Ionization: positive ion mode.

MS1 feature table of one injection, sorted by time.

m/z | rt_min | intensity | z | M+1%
139.975 | 0.10 | 1.5e1 | - | -
145.934 | 0.13 | 2.2e1 | - | -
117.941 | 0.14 | 2.0e1 | - | -
135.950 | 0.16 | 1.7e1 | - | -
128.952 | 0.19 | 3.5e1 | - | -
145.957 | 0.20 | 1.6e1 | - | -
117.936 | 0.23 | 2.2e1 | - | -
142.964 | 0.25 | 1.5e1 | - | -
182.962 | 0.27 | 1.4e1 | - | -
158.003 | 0.29 | 1.8e1 | - | -
135.948 | 0.32 | 1.6e1 | - | -
143.961 | 0.36 | 2.9e1 | 1 | 14
113.970 | 0.37 | 6.0e1 | - | -
186.959 | 0.38 | 2.3e1 | - | -
145.930 | 0.41 | 2.1e1 | - | -
117.940 | 0.41 | 2.8e1 | - | -
112.963 | 0.42 | 1.4e1 | - | -
113.968 | 0.46 | 5.3e1 | - | -
128.955 | 0.46 | 4.5e1 | - | -
130.970 | 0.46 | 4.3e1 | - | -
145.935 | 0.52 | 2.8e1 | - | -
186.954 | 0.52 | 2.1e1 | - | -
118.948 | 0.54 | 2.0e1 | - | -
117.944 | 0.57 | 1.9e1 | - | -
145.931 | 0.58 | 2.4e1 | - | -
186.957 | 0.60 | 2.5e1 | - | -
117.940 | 0.62 | 2.3e1 | - | -
158.962 | 0.66 | 6.8e1 | - | -
118.948 | 0.67 | 1.4e1 | - | -
146.167 | 0.68 | 4.9e1 | - | -
497.876 | 0.70 | 4.9e1 | - | -
152.037 | 0.70 | 3.8e1 | - | -
726.797 | 0.70 | 3.0e1 | - | -
724.812 | 0.70 | 2.0e1 | - | -
151.953 | 0.70 | 1.4e1 | - | -
614.827 | 0.71 | 7.8e1 | - | -
296.930 | 0.71 | 6.8e1 | - | -
611.839 | 0.71 | 5.9e1 | - | -
496.871 | 0.71 | 5.6e1 | - | -
263.925 | 0.71 | 4.8e1 | - | -
443.852 | 0.71 | 4.7e1 | - | -
226.982 | 0.71 | 4.6e1 | - | -
785.751 | 0.71 | 4.5e1 | - | -
704.729 | 0.71 | 4.4e1 | - | -
105.009 | 0.71 | 4.2e1 | - | -
871.735 | 0.71 | 3.4e1 | - | -
133.003 | 0.71 | 3.4e1 | - | -
899.720 | 0.71 | 3.2e1 | - | -
130.024 | 0.71 | 3.1e1 | - | -
149.956 | 0.71 | 3.1e1 | - | -
110.321 | 0.71 | 3.0e1 | - | -
588.779 | 0.71 | 2.7e1 | - | -
398.802 | 0.71 | 2.1e1 | - | -
336.904 | 0.71 | 2.1e1 | - | -
227.980 | 0.71 | 2.0e1 | - | -
110.267 | 0.71 | 1.8e1 | - | -
927.729 | 0.71 | 1.6e1 | - | -
256.934 | 0.72 | 8.0e1 | - | -
555.822 | 0.72 | 8.0e1 | - | -
269.943 | 0.72 | 7.2e1 | - | -
300.892 | 0.72 | 6.5e1 | - | -
703.738 | 0.72 | 6.5e1 | - | -
755.779 | 0.72 | 5.7e1 | - | -
100.030 | 0.72 | 5.5e1 | - | -
446.806 | 0.72 | 4.8e1 | - | -
675.756 | 0.72 | 4.6e1 | - | -
756.782 | 0.72 | 4.6e1 | - | -
482.821 | 0.72 | 4.3e1 | - | -
123.046 | 0.72 | 4.1e1 | - | -
297.937 | 0.72 | 3.1e1 | - | -
711.722 | 0.72 | 2.6e1 | - | -
153.035 | 0.72 | 2.5e1 | - | -
569.801 | 0.72 | 2.5e1 | - | -
709.741 | 0.72 | 2.0e1 | - | -
153.952 | 0.72 | 1.7e1 | - | -
285.883 | 0.73 | 4.6e1 | - | -
222.903 | 0.73 | 3.7e1 | - | -
115.994 | 0.73 | 3.3e1 | - | -
484.820 | 0.73 | 3.0e1 | - | -
116.991 | 0.73 | 2.3e1 | - | -
117.951 | 0.74 | 4.9e1 | - | -
890.441 | 0.79 | 7.4e1 | - | -
484.679 | 0.84 | 7.3e1 | - | -
120.072 | 0.85 | 6.0e1 | - | -
133.064 | 0.85 | 3.6e1 | - | -
149.065 | 0.85 | 6.7e1 | - | -
298.987 | 0.85 | 6.1e1 | - | -
177.065 | 0.86 | 5.7e1 | - | -
118.091 | 0.87 | 4.9e1 | - | -
312.807 | 0.89 | 1.5e1 | - | -
134.048 | 0.92 | 6.3e1 | - | -
441.079 | 0.93 | 6.0e1 | - | -
187.106 | 0.93 | 4.9e1 | - | -
109.033 | 0.93 | 4.9e1 | - | -
322.070 | 0.94 | 5.9e1 | - | -
696.666 | 0.94 | 5.2e1 | - | -
381.526 | 0.94 | 4.5e1 | - | -
152.057 | 0.94 | 4.1e1 | - | -
354.089 | 0.94 | 3.4e1 | - | -
673.122 | 0.95 | 7.7e1 | - | -
